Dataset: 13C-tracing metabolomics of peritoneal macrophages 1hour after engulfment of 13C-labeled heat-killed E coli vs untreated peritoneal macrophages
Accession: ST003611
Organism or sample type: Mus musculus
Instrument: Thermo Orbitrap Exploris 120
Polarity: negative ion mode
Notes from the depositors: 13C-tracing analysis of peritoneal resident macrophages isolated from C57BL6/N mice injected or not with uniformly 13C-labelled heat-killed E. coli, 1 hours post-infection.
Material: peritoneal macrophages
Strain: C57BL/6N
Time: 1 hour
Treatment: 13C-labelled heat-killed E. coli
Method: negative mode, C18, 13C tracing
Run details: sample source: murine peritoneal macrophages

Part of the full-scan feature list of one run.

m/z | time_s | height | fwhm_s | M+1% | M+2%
343.177 | 134 | 1.3e5 | 2 | - | -
593.373 | 134 | 1.0e6 | 14 | - | -
873.538 | 134 | 5.2e5 | 2 | 56 | -
599.508 | 134 | 3.3e5 | 2 | 37 | -
96.392 | 134 | 3.3e5 | 2 | - | -
418.344 | 134 | 3.1e5 | 15 | - | -
721.501 | 134 | 2.8e5 | 10 | - | -
611.330 | 134 | 1.9e5 | 4 | - | -
217.108 | 134 | 1.9e5 | 10 | - | -
481.302 | 134 | 1.9e5 | 7 | - | -
849.598 | 134 | 1.6e5 | 5 | - | -
97.579 | 134 | 1.4e5 | 31 | - | -
457.317 | 134 | 1.3e5 | 2 | - | -
474.388 | 135 | 4.7e5 | 9 | - | -
534.354 | 135 | 3.1e5 | 14 | - | -
393.313 | 135 | 2.3e5 | 12 | - | -
551.363 | 135 | 2.2e5 | 13 | - | -
409.296 | 135 | 2.2e5 | 6 | - | -
472.258 | 135 | 1.6e5 | 3 | - | -
813.548 | 135 | 6.6e5 | 5 | - | -
749.532 | 135 | 5.9e5 | 11 | - | -
221.155 | 135 | 4.7e5 | 2 | - | -
403.325 | 135 | 3.3e5 | 10 | - | -
630.478 | 135 | 3.3e5 | 1 | - | -
399.275 | 135 | 3.2e5 | 3 | - | -
308.198 | 135 | 2.3e5 | 12 | - | -
736.528 | 135 | 2.1e5 | 5 | - | -
261.985 | 135 | 1.9e5 | 1 | - | -
673.500 | 135 | 1.4e5 | 2 | - | -
881.519 | 135 | 9.4e5 | 1 | 50 | -
812.545 | 135 | 7.9e5 | 17 | - | -
720.498 | 135 | 5.8e5 | 10 | - | -
774.545 | 135 | 4.9e5 | 9 | - | -
842.980 | 135 | 2.8e5 | 6 | - | -
698.513 | 135 | 2.8e5 | 6 | - | -
397.296 | 135 | 2.3e5 | 2 | - | -
736.622 | 135 | 2.0e5 | 6 | - | -
501.398 | 135 | 1.7e5 | 4 | - | -
345.243 | 135 | 1.6e5 | 2 | - | -
725.532 | 135 | 1.5e5 | 6 | - | -
